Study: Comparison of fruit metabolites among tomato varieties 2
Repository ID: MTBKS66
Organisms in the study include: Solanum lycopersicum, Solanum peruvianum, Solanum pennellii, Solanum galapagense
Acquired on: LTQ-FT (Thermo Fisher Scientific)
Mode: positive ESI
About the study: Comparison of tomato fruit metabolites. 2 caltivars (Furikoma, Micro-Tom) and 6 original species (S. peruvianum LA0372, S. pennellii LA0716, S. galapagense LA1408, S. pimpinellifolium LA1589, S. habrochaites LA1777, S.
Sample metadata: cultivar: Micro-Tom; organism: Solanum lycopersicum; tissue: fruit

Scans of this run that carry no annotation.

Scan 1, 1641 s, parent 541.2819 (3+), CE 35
m/z & Intensität \\
736.4968 & 9999 \\
491.3568 & 1233 \\
509.7078 & 943 \\
680.0574 & 498 \\
525.6821 & 442 \\
497.8738 & 346 \\

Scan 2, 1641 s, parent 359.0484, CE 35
m/z & Intensität \\
340.9410 & 9999 \\
266.0662 & 5790 \\
192.1868 & 365 \\

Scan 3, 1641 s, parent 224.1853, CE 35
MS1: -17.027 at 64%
m/z & Intensität \\
207.1205 & 9999 \\
208.1159 & 6259 \\
206.1752 & 3916 \\
191.9260 & 3369 \\
197.0436 & 2575 \\
191.0744 & 1992 \\
159.0580 & 1600 \\
196.0693 & 1316 \\
182.9736 & 900 \\
161.0943 & 742 \\
135.1666 & 663 \\
189.0613 & 548 \\
177.9394 & 528 \\
187.8583 & 521 \\
210.0516 & 507 \\
193.2193 & 452 \\
181.8182 & 427 \\
190.0668 & 412 \\
160.0265 & 316 \\

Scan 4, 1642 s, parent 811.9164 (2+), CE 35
m/z & Intensität \\
737.3251 & 9999 \\
680.7776 & 4375 \\
736.6834 & 3816 \\
788.9818 & 3298 \\
737.9634 & 2722 \\
680.1181 & 2461 \\
794.0822 & 1883 \\
723.5256 & 1689 \\
1165.6145 & 1542 \\
666.9159 & 1438 \\
1166.5188 & 1437 \\
681.4361 & 1163 \\
722.7483 & 754 \\
1223.5669 & 705 \\
666.1910 & 699 \\
1164.4912 & 672 \\
1222.6597 & 617 \\
728.1877 & 577 \\
802.5518 & 572 \\
1066.5492 & 524 \\
1167.3950 & 508 \\
795.0477 & 473 \\
728.8513 & 468 \\
1067.5027 & 452 \\
996.4337 & 399 \\
994.3924 & 339 \\
1065.4446 & 331 \\

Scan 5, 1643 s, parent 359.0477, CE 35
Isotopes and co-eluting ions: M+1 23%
m/z & Intensität \\
340.9444 & 9999 \\
266.0655 & 5371 \\
192.1652 & 345 \\
327.1113 & 334 \\

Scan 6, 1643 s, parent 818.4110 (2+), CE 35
m/z & Intensität \\
786.6046 & 9999 \\
736.5698 & 6547 \\
680.0015 & 5956 \\
777.9100 & 5454 \\
1164.4714 & 3859 \\
1065.4268 & 2298 \\
1165.5344 & 2030 \\
666.0358 & 1930 \\
1221.4939 & 1902 \\
801.1219 & 1850 \\
722.7035 & 1599 \\
744.2819 & 1470 \\
994.3846 & 1138 \\
1358.5820 & 1011 \\
472.2989 & 997 \\
808.4023 & 715 \\
735.7520 & 688 \\
688.1959 & 642 \\
455.2675 & 634 \\
1222.5269 & 624 \\
642.2048 & 622 \\
1066.5179 & 604 \\
727.5500 & 528 \\
571.2532 & 524 \\
671.2305 & 493 \\
1359.7283 & 461 \\
1180.5001 & 381 \\
801.9369 & 364 \\

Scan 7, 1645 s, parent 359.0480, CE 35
m/z & Intensität \\
340.9151 & 9999 \\
266.0404 & 5912 \\
192.0295 & 357 \\

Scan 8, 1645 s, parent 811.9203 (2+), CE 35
m/z & Intensität \\
737.4913 & 9999 \\
680.9616 & 4931 \\
736.8231 & 4782 \\
788.9572 & 3286 \\
680.1257 & 2235 \\
1166.4764 & 1869 \\
1165.4919 & 1439 \\
723.5190 & 1319 \\
666.7397 & 1160 \\
794.4659 & 956 \\
728.7405 & 656 \\
1164.4933 & 607 \\
1223.5382 & 587 \\
738.3770 & 543 \\
1222.5552 & 530 \\
1067.5735 & 486 \\
793.7045 & 485 \\
681.9518 & 471 \\
722.7037 & 451 \\
1066.4575 & 446 \\
665.8487 & 390 \\
996.5643 & 358 \\
1065.4542 & 318 \\
802.3690 & 302 \\

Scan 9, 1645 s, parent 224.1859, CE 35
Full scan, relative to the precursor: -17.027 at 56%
m/z & Intensität \\
207.1424 & 9999 \\
208.1317 & 4394 \\
192.0911 & 2455 \\
206.0546 & 1993 \\
196.2127 & 1460 \\
183.0416 & 1327 \\
177.9404 & 986 \\
197.0704 & 828 \\
209.9621 & 789 \\
107.8538 & 470 \\
194.0694 & 443 \\
188.1319 & 375 \\
174.1209 & 363 \\
152.9108 & 340 \\

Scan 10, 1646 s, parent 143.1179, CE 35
m/z & Intensität \\
125.0525 & 9999 \\
102.0097 & 3003 \\
97.1284 & 916 \\
134.0310 & 470 \\
119.9897 & 342 \\

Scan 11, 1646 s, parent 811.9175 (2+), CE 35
m/z & Intensität \\
737.1457 & 9999 \\
680.9124 & 3906 \\
738.0014 & 2108 \\
788.7988 & 1916 \\
680.2083 & 1671 \\
1166.5192 & 1329 \\
723.5048 & 1230 \\
667.0700 & 1122 \\
794.2181 & 1029 \\
1165.5731 & 880 \\
789.4570 & 688 \\
1164.6200 & 515 \\
1222.6117 & 485 \\
665.9614 & 405 \\
722.6314 & 403 \\
1066.4966 & 400 \\
1067.4324 & 392 \\
1223.5176 & 392 \\
802.6155 & 344 \\

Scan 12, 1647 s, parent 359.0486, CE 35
m/z & Intensität \\
340.9529 & 9999 \\
266.0965 & 5917 \\

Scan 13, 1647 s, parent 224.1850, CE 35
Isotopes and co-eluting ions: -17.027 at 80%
m/z & Intensität \\
206.9832 & 9999 \\
208.0684 & 4392 \\
192.0760 & 2602 \\
183.0794 & 1553 \\
196.1195 & 567 \\
191.0794 & 397 \\
198.9691 & 312 \\

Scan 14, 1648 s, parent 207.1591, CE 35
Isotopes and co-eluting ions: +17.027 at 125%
m/z & Intensität \\
151.0824 & 9999 \\
133.0858 & 5693 \\
145.0799 & 3755 \\
189.1203 & 558 \\
191.0804 & 327 \\

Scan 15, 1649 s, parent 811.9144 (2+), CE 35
m/z & Intensität \\
737.4988 & 9999 \\
680.9956 & 3991 \\
736.6518 & 2842 \\
680.3192 & 2629 \\
789.1555 & 2473 \\
666.9913 & 1481 \\
1166.5276 & 1272 \\
723.4667 & 1246 \\
1165.4688 & 1167 \\
728.2119 & 734 \\
1066.6307 & 669 \\
1223.5436 & 662 \\
794.5612 & 650 \\
666.0941 & 632 \\
1164.4604 & 588 \\
1067.4988 & 559 \\
1222.5562 & 517 \\
793.7352 & 483 \\
802.4367 & 443 \\
722.7405 & 416 \\
1167.5774 & 405 \\
788.5008 & 380 \\
1221.5710 & 327 \\
1065.4641 & 311 \\

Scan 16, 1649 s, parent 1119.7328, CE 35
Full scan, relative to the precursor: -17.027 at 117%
m/z & Intensität \\
957.4532 & 9999 \\
795.1536 & 6147 \\
1101.4325 & 4257 \\
1075.4767 & 4089 \\
372.3661 & 2551 \\
543.3671 & 2373 \\
804.1334 & 1896 \\
688.4155 & 1410 \\
909.2423 & 958 \\
721.2931 & 889 \\
471.1439 & 762 \\

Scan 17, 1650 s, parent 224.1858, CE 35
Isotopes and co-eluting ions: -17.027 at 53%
m/z & Intensität \\
208.0423 & 9999 \\
207.0776 & 6000 \\
192.0488 & 3708 \\
182.7981 & 3430 \\
197.1191 & 1431 \\
191.0995 & 1294 \\
206.0173 & 1113 \\
196.0884 & 1032 \\
187.9856 & 610 \\
154.0717 & 547 \\
178.1189 & 469 \\
148.1458 & 400 \\
192.9811 & 394 \\

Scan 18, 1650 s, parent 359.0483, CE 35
m/z & Intensität \\
340.9235 & 9999 \\
266.0051 & 6103 \\
192.1711 & 381 \\
327.0040 & 326 \\

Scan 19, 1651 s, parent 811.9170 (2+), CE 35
m/z & Intensität \\
737.4457 & 9999 \\
680.6941 & 4626 \\
736.6575 & 2937 \\
788.9232 & 1943 \\
1166.5498 & 1572 \\
666.7602 & 1514 \\
723.1729 & 1474 \\
1165.5410 & 1188 \\
679.9531 & 1167 \\
681.4658 & 1146 \\
1066.4993 & 632 \\
1223.5190 & 600 \\
794.5883 & 561 \\
1164.5562 & 527 \\
793.7863 & 491 \\
1067.5137 & 482 \\
1222.5034 & 435 \\
802.7109 & 362 \\
724.0091 & 326 \\
728.5532 & 300 \\

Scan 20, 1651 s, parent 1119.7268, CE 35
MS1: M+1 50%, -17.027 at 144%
m/z & Intensität \\
795.4264 & 9999 \\
957.2828 & 9765 \\
789.2234 & 4843 \\
829.5544 & 3071 \\
1033.5413 & 2612 \\
688.3461 & 1944 \\
540.3954 & 1617 \\
585.4800 & 1208 \\
819.7766 & 1164 \\
1101.0836 & 965 \\
733.4669 & 812 \\

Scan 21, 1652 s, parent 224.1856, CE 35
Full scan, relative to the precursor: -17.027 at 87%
m/z & Intensität \\
208.1516 & 9999 \\
207.1799 & 8036 \\
191.9902 & 4995 \\
191.0829 & 2746 \\
183.0096 & 2583 \\
182.1942 & 1940 \\
196.1129 & 1244 \\
161.1098 & 1139 \\
198.9976 & 980 \\
197.0041 & 686 \\
206.0468 & 529 \\
158.9082 & 482 \\
215.0542 & 435 \\
167.2189 & 370 \\
165.1611 & 352 \\
178.0264 & 329 \\

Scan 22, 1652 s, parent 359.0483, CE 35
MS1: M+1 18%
m/z & Intensität \\
340.9347 & 9999 \\
266.0251 & 6122 \\
327.0685 & 325 \\

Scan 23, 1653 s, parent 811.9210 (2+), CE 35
m/z & Intensität \\
737.4384 & 9999 \\
680.9029 & 4704 \\
736.6326 & 3559 \\
788.9852 & 2243 \\
680.0876 & 2102 \\
1165.6892 & 1413 \\
794.0613 & 1268 \\
1166.5522 & 1268 \\
723.5452 & 997 \\
666.7978 & 745 \\
1223.5574 & 713 \\
1067.4788 & 655 \\
1222.5673 & 580 \\
1164.6235 & 567 \\
666.1868 & 532 \\
728.6640 & 483 \\
667.4915 & 468 \\
738.5046 & 467 \\
1066.3303 & 440 \\
795.0282 & 379 \\
802.3554 & 379 \\
1065.3690 & 341 \\
1167.4524 & 315 \\

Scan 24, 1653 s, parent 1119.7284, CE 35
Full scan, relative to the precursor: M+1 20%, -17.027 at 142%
m/z & Intensität \\
794.3730 & 9999 \\
876.3550 & 6010 \\
673.8363 & 5898 \\
903.2749 & 5561 \\
795.4252 & 5532 \\
777.4827 & 5317 \\
838.6074 & 4812 \\
1101.7563 & 4802 \\
957.1334 & 3103 \\
727.3026 & 2978 \\
909.0504 & 2225 \\
816.8339 & 2079 \\
990.4091 & 1943 \\
1065.1754 & 1940 \\
1090.2980 & 1933 \\
1031.7932 & 1722 \\
672.3953 & 1688 \\
857.3732 & 1599 \\
535.9435 & 870 \\
633.4548 & 494 \\

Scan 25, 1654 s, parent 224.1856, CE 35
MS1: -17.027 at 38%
m/z & Intensität \\
207.1504 & 9999 \\
208.1434 & 6430 \\
191.9718 & 4455 \\
182.9631 & 3401 \\
196.1962 & 1440 \\
189.0735 & 1012 \\
190.9278 & 835 \\
153.8691 & 696 \\
214.9711 & 693 \\
200.8978 & 612 \\
210.1626 & 533 \\
198.0962 & 439 \\
180.0195 & 342 \\
199.1111 & 337 \\
162.0478 & 305 \\

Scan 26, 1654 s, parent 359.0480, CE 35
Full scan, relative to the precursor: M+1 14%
m/z & Intensität \\
340.9455 & 9999 \\
266.0059 & 5790 \\
192.2225 & 307 \\

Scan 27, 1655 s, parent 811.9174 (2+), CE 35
m/z & Intensität \\
737.4897 & 9999 \\
680.5856 & 6410 \\
736.8281 & 5190 \\
788.8852 & 2903 \\
723.5192 & 1649 \\
666.7715 & 1583 \\
1166.4524 & 1522 \\
794.1614 & 1460 \\
681.4119 & 1240 \\
1165.4758 & 1210 \\
1223.5696 & 1062 \\
1164.5182 & 799 \\
1067.4785 & 710 \\
1066.4008 & 664 \\
722.7944 & 614 \\
728.6414 & 611 \\
1222.5449 & 421 \\
802.7407 & 416 \\
665.7703 & 373 \\
1167.4731 & 333 \\
995.4488 & 301 \\

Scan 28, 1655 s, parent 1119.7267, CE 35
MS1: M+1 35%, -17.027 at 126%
m/z & Intensität \\
939.5350 & 9999 \\
957.4464 & 9950 \\
795.3694 & 6991 \\
956.4684 & 5766 \\
1083.7142 & 4777 \\
777.2589 & 4628 \\
857.3672 & 3454 \\
1101.5619 & 2844 \\
698.3987 & 2529 \\
1088.4972 & 1922 \\
1075.1848 & 1900 \\
903.3164 & 1405 \\
1015.5260 & 1254 \\
397.1731 & 1177 \\
487.3488 & 1103 \\
907.2410 & 1034 \\
973.3115 & 898 \\
477.3162 & 810 \\
568.6920 & 732 \\
695.4355 & 732 \\

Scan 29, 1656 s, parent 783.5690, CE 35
m/z & Intensität \\
737.4495 & 9999 \\
702.9992 & 6064 \\
578.2199 & 5136 \\
760.9231 & 3967 \\
765.2856 & 3838 \\
309.2217 & 3764 \\
491.0541 & 3371 \\
719.3373 & 3244 \\
696.5269 & 3181 \\
747.6743 & 2719 \\
400.7534 & 2407 \\
517.1911 & 2394 \\
621.3448 & 2368 \\
708.8088 & 2258 \\
631.9915 & 2114 \\
521.2937 & 1697 \\
572.2031 & 1605 \\
502.3953 & 1562 \\
503.3865 & 1562 \\
726.3254 & 1449 \\
507.2319 & 1411 \\
687.1883 & 1340 \\
377.8725 & 1339 \\
697.2982 & 1297 \\
739.2861 & 1031 \\
749.6205 & 1017 \\
634.1643 & 646 \\

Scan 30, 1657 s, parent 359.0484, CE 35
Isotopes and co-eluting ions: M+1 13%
m/z & Intensität \\
340.9385 & 9999 \\
265.9976 & 6069 \\
192.1444 & 304 \\

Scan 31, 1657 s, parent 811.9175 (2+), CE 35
m/z & Intensität \\
737.5021 & 9999 \\
680.9515 & 4548 \\
736.6968 & 4531 \\
789.0328 & 2468 \\
680.0740 & 1900 \\
1166.4866 & 1650 \\
666.6393 & 1627 \\
723.5204 & 1505 \\
794.1213 & 1240 \\
1165.5237 & 1196 \\
1223.4209 & 774 \\
722.7217 & 696 \\
1164.5565 & 629 \\
1066.4208 & 611 \\
1222.5437 & 603 \\
728.5637 & 595 \\
1067.4586 & 595 \\
1167.5898 & 592 \\
802.7547 & 507 \\
738.4535 & 390 \\
667.4356 & 360 \\
996.5374 & 333 \\
995.3636 & 329 \\

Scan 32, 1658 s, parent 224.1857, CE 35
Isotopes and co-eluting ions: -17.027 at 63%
m/z & Intensität \\
207.0821 & 9999 \\
208.1168 & 6166 \\
182.9913 & 3520 \\
191.9454 & 3012 \\
191.1750 & 1210 \\
196.1676 & 1189 \\
206.0606 & 938 \\
193.1356 & 693 \\
197.1217 & 646 \\
177.8783 & 449 \\
189.1169 & 345 \\

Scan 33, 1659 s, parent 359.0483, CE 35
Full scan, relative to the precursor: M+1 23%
m/z & Intensität \\
340.9503 & 9999 \\
266.0562 & 5654 \\
192.1760 & 316 \\

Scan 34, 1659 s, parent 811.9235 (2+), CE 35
m/z & Intensität \\
737.5106 & 9999 \\
736.8121 & 5307 \\
680.9374 & 4938 \\
788.9246 & 2690 \\
680.2136 & 2235 \\
1166.5244 & 1715 \\
1165.5405 & 1260 \\
667.0559 & 1150 \\
723.5734 & 1108 \\
794.2531 & 919 \\
722.9390 & 815 \\
666.2020 & 754 \\
1223.4834 & 666 \\
802.4011 & 597 \\
793.6501 & 588 \\
1164.5021 & 567 \\
1067.4894 & 537 \\
995.4883 & 514 \\
1066.5452 & 495 \\
738.5331 & 438 \\
1167.4609 & 423 \\
1222.6218 & 423 \\
728.1064 & 412 \\
1065.4517 & 393 \\

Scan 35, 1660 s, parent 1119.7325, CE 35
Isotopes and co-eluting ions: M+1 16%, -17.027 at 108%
m/z & Intensität \\
957.2513 & 9999 \\
795.4462 & 5092 \\
794.5665 & 1474 \\
777.3042 & 1129 \\
1083.3347 & 1120 \\
939.2148 & 1113 \\
1065.5933 & 1099 \\
921.3512 & 654 \\
818.4740 & 604 \\
819.7966 & 543 \\
885.6525 & 442 \\
902.9812 & 436 \\
592.0984 & 427 \\
1075.9702 & 401 \\
913.1844 & 381 \\
1047.3923 & 361 \\
903.6278 & 342 \\
1101.0665 & 302 \\

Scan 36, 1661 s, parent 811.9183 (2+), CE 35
m/z & Intensität \\
737.3301 & 9999 \\
681.0143 & 4240 \\
736.6417 & 3335 \\
680.2813 & 2693 \\
788.8500 & 2167 \\
738.0575 & 1717 \\
1166.5067 & 1531 \\
794.2236 & 1277 \\
1165.5459 & 995 \\
723.3580 & 832 \\
789.6578 & 812 \\
666.8257 & 742 \\
1067.5388 & 649 \\
728.6339 & 622 \\
1223.6613 & 561 \\
1222.5490 & 551 \\
1066.4995 & 542 \\
1164.5100 & 531 \\
666.0602 & 459 \\
802.6108 & 426 \\
1065.6334 & 391 \\
724.0546 & 370 \\
996.4778 & 348 \\
1167.5256 & 336 \\
722.7072 & 323 \\

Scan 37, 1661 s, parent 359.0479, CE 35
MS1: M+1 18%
m/z & Intensität \\
341.1074 & 9999 \\
266.0051 & 6703 \\
192.2464 & 323 \\

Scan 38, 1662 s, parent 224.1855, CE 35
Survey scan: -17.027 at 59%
m/z & Intensität \\
207.0793 & 9999 \\
208.1327 & 7890 \\
192.1671 & 3794 \\
182.9794 & 2013 \\
196.1436 & 1155 \\
161.0449 & 1048 \\
191.1326 & 1006 \\
197.0594 & 870 \\
189.1472 & 767 \\
206.1633 & 678 \\
193.2074 & 352 \\
181.1347 & 304 \\

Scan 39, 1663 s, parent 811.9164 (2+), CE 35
m/z & Intensität \\
737.4422 & 9999 \\
680.9609 & 4497 \\
736.6207 & 3083 \\
788.9731 & 2179 \\
680.1461 & 1733 \\
1166.5560 & 1355 \\
723.2513 & 1337 \\
1165.4821 & 1194 \\
666.5845 & 1106 \\
794.2555 & 1094 \\
1223.4535 & 807 \\
728.6368 & 639 \\
1067.3962 & 564 \\
802.6375 & 503 \\
1066.4795 & 497 \\
724.0372 & 415 \\
1065.4117 & 384 \\
738.4658 & 384 \\
1164.5210 & 361 \\
1222.4203 & 345 \\
996.5666 & 304 \\

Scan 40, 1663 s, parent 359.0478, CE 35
m/z & Intensität \\
340.8994 & 9999 \\
266.0641 & 6015 \\
192.0335 & 405 \\

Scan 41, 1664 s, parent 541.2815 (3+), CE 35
m/z & Intensität \\
736.4719 & 9999 \\
491.3445 & 1341 \\
509.6788 & 763 \\
680.0751 & 455 \\
525.6996 & 434 \\

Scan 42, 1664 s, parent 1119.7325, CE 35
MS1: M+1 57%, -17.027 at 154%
m/z & Intensität \\
957.2366 & 9999 \\
795.3331 & 6928 \\
903.3395 & 1058 \\
1083.4296 & 1010 \\
921.4849 & 980 \\
706.3975 & 646 \\
777.2657 & 526 \\
885.4797 & 517 \\
568.2770 & 500 \\
819.3109 & 408 \\

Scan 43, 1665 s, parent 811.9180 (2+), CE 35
m/z & Intensität \\
737.3382 & 9999 \\
680.5899 & 7485 \\
736.6668 & 3371 \\
738.0059 & 3293 \\
788.8986 & 3022 \\
794.1107 & 1864 \\
681.4241 & 1859 \\
1166.5876 & 1614 \\
723.5187 & 1601 \\
1165.5898 & 1319 \\
667.0786 & 1205 \\
1223.4713 & 934 \\
722.7602 & 685 \\
666.2560 & 676 \\
728.3798 & 640 \\
1164.5708 & 605 \\
1066.6042 & 560 \\
1067.5715 & 553 \\
1222.4299 & 489 \\
729.1918 & 399 \\
1065.5067 & 398 \\
995.4077 & 352 \\
1224.7463 & 316 \\
802.3911 & 315 \\

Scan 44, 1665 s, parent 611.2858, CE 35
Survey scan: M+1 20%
m/z & Intensität \\
450.2004 & 9999 \\
399.2328 & 8788 \\
449.1881 & 6547 \\
398.2164 & 6132 \\
579.1957 & 5385 \\
397.2140 & 3347 \\
448.1602 & 2079 \\
438.1603 & 1673 \\
437.2411 & 1115 \\
196.1127 & 1084 \\
195.1206 & 1077 \\
370.2769 & 1005 \\
367.4238 & 971 \\
366.3024 & 965 \\
436.3434 & 835 \\
369.3259 & 647 \\
368.2543 & 558 \\
197.0981 & 543 \\
365.2589 & 488 \\
594.2729 & 458 \\
303.1905 & 442 \\
236.2391 & 367 \\
593.3531 & 326 \\
237.1972 & 300 \\

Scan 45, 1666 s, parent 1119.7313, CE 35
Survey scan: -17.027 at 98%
m/z & Intensität \\
957.3146 & 9999 \\
795.3798 & 6845 \\
921.3524 & 669 \\
903.3521 & 602 \\
819.3771 & 565 \\
777.1199 & 520 \\
1083.1287 & 498 \\
939.4528 & 453 \\
885.4149 & 440 \\
837.1029 & 358 \\
706.2073 & 358 \\
592.4108 & 307 \\

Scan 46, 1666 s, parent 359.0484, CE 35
m/z & Intensität \\
340.8857 & 9999 \\
266.0322 & 5151 \\

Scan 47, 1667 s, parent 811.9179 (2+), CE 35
m/z & Intensität \\
737.5750 & 9999 \\
680.6496 & 6176 \\
736.9109 & 5893 \\
788.9229 & 3254 \\
1166.5156 & 1737 \\
666.5160 & 1672 \\
723.6307 & 1505 \\
1165.4941 & 1205 \\
802.5404 & 1010 \\
723.0250 & 976 \\
681.3678 & 884 \\
1223.5879 & 748 \\
794.5333 & 742 \\
793.8964 & 727 \\
728.2252 & 663 \\
1067.4630 & 622 \\
667.4726 & 532 \\
1066.5117 & 521 \\
1167.5081 & 516 \\
1222.5515 & 503 \\
1164.4703 & 448 \\
1065.5754 & 420 \\
729.0499 & 301 \\

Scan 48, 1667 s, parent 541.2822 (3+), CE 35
m/z & Intensität \\
736.5191 & 9999 \\
491.3175 & 1254 \\
509.6553 & 986 \\
680.0308 & 673 \\
497.7904 & 454 \\
525.5793 & 435 \\

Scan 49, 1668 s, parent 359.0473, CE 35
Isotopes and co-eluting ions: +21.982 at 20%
m/z & Intensität \\
340.9341 & 9999 \\
266.0137 & 5527 \\
327.0823 & 331 \\

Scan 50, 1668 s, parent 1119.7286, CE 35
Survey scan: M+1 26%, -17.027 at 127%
m/z & Intensität \\
795.3222 & 9999 \\
957.1978 & 9506 \\
921.3823 & 886 \\
1083.1786 & 770 \\
939.1973 & 759 \\
568.3541 & 738 \\
819.3746 & 671 \\
706.3990 & 610 \\
903.3927 & 494 \\
777.3933 & 362 \\

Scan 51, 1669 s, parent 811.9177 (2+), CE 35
m/z & Intensität \\
737.5787 & 9999 \\
736.9330 & 7123 \\
681.0585 & 4492 \\
680.3677 & 3947 \\
788.7894 & 1830 \\
1166.5032 & 1780 \\
794.0929 & 1643 \\
723.4842 & 1438 \\
666.9891 & 1238 \\
1165.5681 & 1172 \\
789.4442 & 1058 \\
722.8271 & 714 \\
1067.4976 & 710 \\
1223.5254 & 691 \\
1066.4968 & 682 \\
1222.4890 & 604 \\
666.2114 & 595 \\
728.1487 & 503 \\
1164.6533 & 435 \\
1065.3865 & 414 \\
996.4717 & 351 \\
1167.5166 & 340 \\
